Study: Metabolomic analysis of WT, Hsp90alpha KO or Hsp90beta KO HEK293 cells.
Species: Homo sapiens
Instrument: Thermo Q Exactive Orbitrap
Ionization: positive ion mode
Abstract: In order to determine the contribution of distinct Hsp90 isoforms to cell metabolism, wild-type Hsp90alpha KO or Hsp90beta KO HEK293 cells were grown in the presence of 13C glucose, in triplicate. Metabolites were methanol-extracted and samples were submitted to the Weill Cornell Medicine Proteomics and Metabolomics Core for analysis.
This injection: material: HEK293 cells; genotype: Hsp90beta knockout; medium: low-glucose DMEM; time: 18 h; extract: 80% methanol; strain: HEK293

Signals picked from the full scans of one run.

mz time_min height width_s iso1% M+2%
175.119 6.44 1.2e5 30 - -
148.075 6.44 3.9e4 19 - -
330.008 6.44 3.1e4 21 - -
400.083 6.44 3.1e4 11 - -
274.139 6.44 3.0e4 14 - -
158.165 6.44 2.7e4 45 - -
264.054 6.46 2.3e5 16 13 -
286.085 6.46 1.3e5 15 - -
150.077 6.46 1.1e5 16 - -
394.160 6.46 8.9e4 12 32 -
156.076 6.46 5.5e4 27 - -
353.146 6.46 5.3e4 10 - -
204.042 6.46 4.9e4 11 - -
155.751 6.46 3.9e4 9 - -
476.071 6.46 3.5e4 15 - -
183.974 6.46 3.5e4 34 - -
261.121 6.46 3.1e4 12 - -
260.160 6.46 2.9e4 10 - -
103.123 6.46 2.9e4 20 - -
758.220 6.46 2.7e4 29 - -
369.111 6.48 3.3e5 14 20 -
190.086 6.48 3.3e5 14 13 -
391.093 6.48 2.9e5 15 - -
410.138 6.48 2.8e5 12 21 -
534.190 6.48 2.7e5 11 29 -
167.083 6.48 2.5e5 12 - -
289.103 6.48 2.4e5 15 20 15
149.060 6.48 2.3e5 15 16 -
518.213 6.48 2.3e5 11 43 -
397.110 6.48 2.2e5 14 21 -
556.172 6.48 1.7e5 11 31 -
188.068 6.48 1.6e5 11 - -
578.154 6.48 1.5e5 14 28 -
144.081 6.48 1.5e5 14 12 -
540.195 6.48 1.4e5 12 41 -
305.080 6.48 1.3e5 15 18 -
118.065 6.48 1.2e5 14 - -
250.050 6.48 8.4e4 14 - -
416.142 6.48 7.5e4 12 - -
562.175 6.48 7.0e4 12 - -
248.076 6.48 6.1e4 19 - -
77.038 6.48 5.3e4 12 - -
76.076 6.48 5.2e4 16 - -
584.171 6.48 4.4e4 10 - -
172.116 6.48 3.9e4 28 - -
343.036 6.48 3.8e4 14 - -
181.014 6.48 3.8e4 16 - -
455.069 6.48 3.6e4 10 - -
155.747 6.48 3.6e4 9 - -
421.137 6.48 3.5e4 12 - -
264.143 6.48 3.3e4 11 - -
285.051 6.48 3.1e4 18 - -
765.214 6.48 3.1e4 9 - -
727.254 6.48 2.9e4 10 - -
743.221 6.48 2.7e4 9 - -
435.137 6.48 2.6e4 11 - -
131.049 6.50 2.4e5 10 - -
413.155 6.50 8.5e4 12 - -
432.120 6.50 7.5e4 14 - -
268.008 6.50 7.4e4 29 - -
251.076 6.50 6.7e4 16 - -
118.122 6.50 6.7e4 26 - -
429.132 6.50 5.8e4 12 - -
243.170 6.50 5.1e4 12 - -
582.272 6.50 4.2e4 20 - -
683.291 6.50 3.4e4 5 - -
600.283 6.50 3.0e4 14 - -
152.047 6.50 2.7e4 55 - -
148.097 6.52 2.0e5 16 - -
166.074 6.52 8.7e4 12 - -
295.027 6.52 6.5e4 20 - -
172.075 6.52 4.1e4 11 - -
91.054 6.52 3.9e4 14 - -
199.169 6.52 3.5e4 33 - -
151.086 6.52 3.4e4 24 - -
191.164 6.52 2.8e4 41 - -
120.076 6.52 2.8e4 12 - -
749.236 6.52 2.7e4 11 75 -
443.662 6.52 2.7e4 7 - -
281.085 6.54 8.8e4 14 - -
226.024 6.54 6.8e4 17 - -
392.097 6.54 5.4e4 16 - -
237.086 6.54 5.2e4 11 - -
172.152 6.54 5.2e4 56 - -
166.106 6.54 4.3e4 15 - -
172.169 6.54 3.8e4 55 - -
169.079 6.54 3.5e4 47 - -
563.178 6.54 3.1e4 14 - -
520.212 6.54 3.1e4 9 - -
482.088 6.54 2.9e4 11 - -
292.035 6.54 2.6e4 12 - -
225.084 6.56 7.7e4 12 - -
458.210 6.56 2.6e4 12 - -
500.206 6.59 1.0e5 11 - -
203.102 6.59 8.6e4 12 - -
152.070 6.59 6.7e4 26 - -
436.228 6.59 5.9e4 13 - -
330.037 6.59 4.4e4 25 - -
172.097 6.59 3.7e4 55 - -
484.228 6.61 1.2e5 11 43 -
259.103 6.61 7.4e4 13 - -
506.210 6.61 6.5e4 12 42 -
544.170 6.61 6.4e4 10 - -
164.070 6.61 5.5e4 15 - -
382.158 6.61 4.3e4 10 - -
528.192 6.61 3.9e4 7 - -
134.060 6.61 3.4e4 7 - -
184.045 6.61 3.3e4 32 - -
107.573 6.61 2.9e4 10 - -
204.112 6.63 2.5e5 10 - -
335.127 6.63 1.8e5 17 15 -
522.188 6.63 6.0e4 7 - -
200.996 6.63 4.5e4 48 - -
89.115 6.63 3.8e4 12 - -
210.196 6.63 3.5e4 24 - -
376.154 6.65 2.4e5 16 24 -
132.094 6.65 1.5e5 17 - -
215.139 6.65 1.3e5 39 - -
398.135 6.65 6.7e4 18 - -
360.176 6.65 6.5e4 16 - -
185.165 6.65 3.5e4 67 - -
226.105 6.67 3.3e5 16 13 18
144.982 6.67 1.4e5 168 - -
357.109 6.67 1.3e5 18 - -
85.028 6.67 9.6e4 10 - -
379.171 6.67 7.3e4 16 - -
170.096 6.67 7.0e4 285 - -
494.208 6.67 6.9e4 13 - -
395.148 6.67 6.7e4 11 - -
92.424 6.67 6.2e4 4 - -
466.222 6.69 1.7e5 13 24 -
132.116 6.69 1.2e5 7 - -
142.948 6.69 7.1e4 62 - -
363.126 6.69 6.5e4 13 - -
127.072 6.69 6.2e4 12 - -
160.097 6.69 6.2e4 22 - -
92.424 6.69 6.0e4 7 - -
167.083 6.69 5.2e4 5 - -
152.082 6.69 4.9e4 57 - -
309.051 6.69 4.7e4 9 - -
863.840 6.69 4.1e4 9 - -
145.049 6.69 3.9e4 11 - -
347.184 6.69 3.8e4 9 - -
112.076 6.69 3.6e4 11 - -
450.244 6.71 2.0e5 12 39 -
132.110 6.71 1.9e5 15 - -
205.121 6.71 1.3e5 12 - -
438.241 6.71 1.2e5 12 37 -
472.226 6.71 1.1e5 13 37 -
510.186 6.71 7.9e4 16 - -
231.097 6.71 5.9e4 9 - -
230.069 6.71 5.6e4 10 - -
148.042 6.71 4.8e4 15 - -
131.895 6.71 3.4e4 9 - -
204.113 6.73 2.8e5 13 - -
432.237 6.73 2.2e5 10 19 -
345.186 6.73 2.2e5 15 - -
361.164 6.73 1.9e5 12 20 -
301.142 6.73 7.2e4 9 - -
329.142 6.73 6.9e4 13 - -
190.107 6.73 6.8e4 106 - -
217.092 6.73 6.5e4 9 - -
234.024 6.73 5.6e4 23 - -
158.096 6.73 4.8e4 56 - -
135.109 6.73 4.5e4 10 - -
375.693 6.73 4.1e4 10 - -
416.259 6.75 3.4e5 10 29 -
132.112 6.75 1.7e5 13 - -
326.192 6.75 1.5e5 13 27 -
348.173 6.75 9.5e4 15 - -
214.091 6.75 8.4e4 30 - -
476.201 6.75 6.7e4 13 - -
358.701 6.75 6.4e4 11 - -
460.223 6.75 6.4e4 10 - -
488.204 6.75 6.0e4 12 - -
454.219 6.75 5.2e4 9 - -
75.031 6.75 5.2e4 5 - -
202.122 6.75 5.2e4 131 - -
365.155 6.75 5.1e4 12 - -
191.048 6.75 4.8e4 11 - -
175.107 6.75 4.3e4 16 - -
296.053 6.75 4.0e4 7 - -
118.081 6.77 1.3e5 5 - -
118.081 6.77 1.0e5 5 - -
383.145 6.77 7.5e4 13 - -
174.112 6.77 4.9e4 39 - -
102.032 6.77 4.3e4 7 - -
251.067 6.77 3.3e4 44 - -
182.048 6.79 7.6e4 10 - -
185.058 6.79 6.9e4 13 - -
346.188 6.79 5.1e4 12 - -
261.043 6.79 3.2e4 13 - -
321.201 6.81 8.5e4 11 - -
192.101 6.81 8.2e4 12 - -
303.191 6.81 7.4e4 9 - -
159.157 6.81 5.0e4 77 - -
94.065 6.81 3.4e4 9 - -
156.042 6.83 2.4e5 11 - -
134.027 6.83 1.5e5 13 - -
128.143 6.83 4.7e4 18 - -
187.115 6.83 4.3e4 16 - -
405.127 6.83 3.5e4 13 - -
257.147 6.85 2.9e5 10 14 -
293.078 6.85 2.1e5 46 - -
119.083 6.85 1.3e5 15 - -
141.066 6.85 6.8e4 20 - -
445.125 6.85 4.2e4 10 - -
334.054 6.85 3.7e4 9 - -
70.136 6.85 2.6e4 23 - -
349.058 6.87 5.9e4 18 - -
192.065 6.87 3.7e4 11 - -
137.065 6.87 2.9e4 7 - -
169.133 6.87 2.7e4 12 - -
297.105 6.87 2.6e4 20 - -
118.090 6.89 3.0e5 13 - -
118.083 6.89 2.3e5 9 - -
209.092 6.89 2.2e5 13 - -
118.082 6.89 2.0e5 15 - -
423.143 6.89 6.5e4 11 - -
275.123 6.89 5.2e4 17 - -
206.027 6.89 4.1e4 13 - -
407.165 6.89 3.7e4 7 - -
151.086 6.89 3.3e4 10 - -
102.131 6.89 2.7e4 27 - -
136.112 6.91 5.2e4 21 - -
300.058 6.91 3.9e4 11 - -
294.080 6.91 3.7e4 18 - -
129.065 6.91 2.9e4 17 - -
359.178 6.93 8.7e4 12 - -
257.074 6.93 7.4e4 13 - -
283.113 6.93 7.1e4 11 - -
636.254 6.93 3.6e4 10 - -
740.247 6.93 3.3e4 5 - -
302.108 6.93 2.9e4 7 - -
157.133 6.93 2.6e4 10 - -
477.175 6.95 2.7e5 10 25 -
461.196 6.95 1.3e5 10 33 -
269.087 6.95 1.3e5 18 - -
505.173 6.95 1.2e5 11 25 -
220.129 6.95 9.4e4 13 - -
340.067 6.95 7.8e4 12 - -
242.112 6.95 6.6e4 9 - -
188.128 6.95 6.0e4 16 - -
332.096 6.95 4.8e4 11 - -
327.077 6.95 4.2e4 20 - -
280.055 6.95 4.1e4 10 - -
630.238 6.95 4.0e4 7 - -
548.239 6.95 3.9e4 12 - -
259.076 6.95 2.9e4 9 - -
291.069 6.97 3.2e5 18 15 -
483.193 6.97 2.6e5 11 26 -
461.210 6.97 2.4e5 11 21 -
499.156 6.97 1.5e5 11 - -
395.163 6.97 1.5e5 18 30 -
296.086 6.97 8.8e4 20 - -
483.178 6.97 6.0e4 11 37 -
221.092 6.97 5.3e4 15 - -
243.097 6.97 4.5e4 13 - -
274.104 6.97 4.5e4 10 - -
362.058 6.97 3.9e4 11 - -
417.157 6.97 3.6e4 9 - -
340.117 6.97 2.9e4 10 - -
240.065 6.97 2.9e4 17 - -
307.043 6.99 9.7e4 15 - -
221.115 6.99 5.3e4 13 - -
454.184 6.99 5.3e4 15 - -
652.232 6.99 3.7e4 9 - -
646.216 6.99 3.4e4 7 - -
126.128 6.99 3.1e4 71 - -
526.258 6.99 2.7e4 10 - -
213.160 6.99 2.7e4 31 - -
184.097 7.01 2.3e5 15 13 -
257.116 7.01 6.7e4 25 - -
334.158 7.01 6.2e4 13 - -
118.122 7.01 5.6e4 20 - -
86.093 7.01 5.1e4 5 - -
138.049 7.01 4.7e4 21 - -
453.187 7.01 4.0e4 15 - -
181.014 7.01 3.2e4 20 - -
181.162 7.01 3.1e4 22 - -
504.276 7.01 3.1e4 9 - -
112.076 7.01 2.9e4 18 - -
411.141 7.03 2.0e5 17 23 -
132.113 7.03 1.3e5 11 - -
305.124 7.03 1.3e5 15 - -
322.040 7.03 7.8e4 20 - -
564.217 7.03 6.2e4 10 - -
542.222 7.03 4.5e4 11 29 -
309.051 7.03 3.9e4 18 - -
274.113 7.03 3.3e4 31 - -
258.073 7.05 2.6e5 15 - -
134.108 7.05 2.4e5 15 17 -
213.098 7.05 9.8e4 59 - -
351.212 7.05 6.6e4 10 - -
558.200 7.05 5.2e4 16 - -
76.076 7.05 4.2e4 10 - -
164.143 7.05 4.2e4 171 - -
366.690 7.05 3.6e4 9 - -
178.134 7.05 3.2e4 16 - -
80.049 7.07 3.4e5 13 - -
432.237 7.07 2.5e5 12 17 -
345.186 7.07 1.9e5 15 22 -
326.192 7.07 1.4e5 16 24 -
454.219 7.07 7.0e4 11 - -
148.769 7.07 5.1e4 24 - -
140.107 7.07 4.0e4 128 - -
87.986 7.07 3.7e4 11 - -
364.151 7.09 2.4e5 16 - -
361.164 7.09 2.0e5 12 - -
438.242 7.09 1.4e5 15 32 -
460.223 7.09 8.6e4 16 - -
139.018 7.09 8.5e4 107 - -
252.101 7.09 8.2e4 20 - -
383.145 7.09 7.5e4 12 - -
301.142 7.09 6.6e4 12 - -
180.044 7.09 6.1e4 92 - -
227.919 7.09 5.7e4 9 - -
131.109 7.09 4.8e4 9 - -
230.069 7.09 4.5e4 16 - -
226.047 7.09 4.1e4 71 - -
296.053 7.09 4.0e4 17 - -
84.081 7.11 1.3e5 51 - -
293.128 7.11 9.5e4 17 - -
476.201 7.11 9.0e4 15 - -
329.142 7.11 6.9e4 17 - -
138.066 7.11 6.0e4 20 - -
144.138 7.11 5.1e4 96 - -
174.124 7.11 5.0e4 13 - -
285.128 7.11 4.7e4 15 - -
140.082 7.11 4.4e4 75 - -
367.168 7.11 4.3e4 17 - -
164.070 7.11 3.2e4 6 - -
133.063 7.11 3.2e4 14 - -
342.133 7.13 1.1e5 11 - -
158.081 7.13 5.6e4 19 - -
86.099 7.13 5.1e4 9 - -
358.701 7.13 4.4e4 11 - -
123.092 7.13 3.6e4 42 - -
131.895 7.13 3.3e4 16 - -
87.093 7.13 3.1e4 15 - -
476.165 7.13 3.0e4 9 - -
184.108 7.13 2.8e4 16 - -
301.107 7.15 6.0e4 7 - -
365.155 7.15 5.1e4 12 - -
177.069 7.15 4.9e4 12 - -
416.223 7.15 4.8e4 6 - -
155.081 7.15 4.6e4 61 - -
326.155 7.15 3.4e4 9 - -
180.077 7.15 3.3e4 17 - -
395.139 7.15 2.6e4 9 - -
176.029 7.18 2.4e5 11 - -
407.223 7.18 6.5e4 10 - -
364.115 7.18 5.2e4 10 - -
252.065 7.18 4.4e4 10 - -
346.161 7.18 3.8e4 25 - -
176.092 7.18 3.5e4 35 - -
279.098 7.18 3.0e4 14 - -
408.102 7.18 2.7e4 10 - -
460.187 7.18 2.7e4 7 - -
333.133 7.20 5.1e4 12 - -
405.127 7.20 4.9e4 15 - -
423.200 7.20 4.6e4 10 - -
81.053 7.20 2.9e4 152 - -
315.166 7.20 2.6e4 15 - -
205.056 7.22 8.4e4 13 - -
172.116 7.22 3.3e4 60 - -
374.109 7.22 3.2e4 10 - -
389.149 7.22 3.1e4 14 - -
138.055 7.24 1.7e5 23 - -
160.108 7.24 1.2e5 15 - -
186.038 7.24 5.6e4 15 - -
236.073 7.24 5.3e4 40 - -
277.100 7.26 1.4e5 47 - -
211.996 7.26 1.3e5 13 - -
262.059 7.26 9.3e4 13 - -
164.056 7.26 6.8e4 14 - -
334.054 7.26 5.1e4 14 - -
221.033 7.26 4.1e4 13 - -
174.112 7.26 3.8e4 31 - -
216.058 7.26 3.4e4 15 - -
148.060 7.26 3.2e4 18 - -
318.077 7.28 4.7e4 13 - -
190.014 7.28 4.3e4 11 - -
169.097 7.28 4.0e4 38 - -
288.032 7.28 3.2e4 10 - -
292.044 7.28 2.9e4 11 - -
146.081 7.30 9.7e4 18 - -
168.063 7.30 4.7e4 14 - -
128.953 7.32 1.5e5 14 - -
164.930 7.32 3.4e4 16 - -
236.050 7.34 6.3e4 13 - -
247.004 7.34 4.2e4 18 - -
374.138 7.34 3.4e4 11 - -
196.058 7.36 5.6e4 13 - -
175.108 7.36 5.4e4 16 - -
325.047 7.36 4.5e4 9 - -
204.086 7.36 3.6e4 28 - -
205.085 7.36 2.6e4 9 - -
309.069 7.36 2.6e4 13 - -
303.065 7.39 9.0e4 20 - -
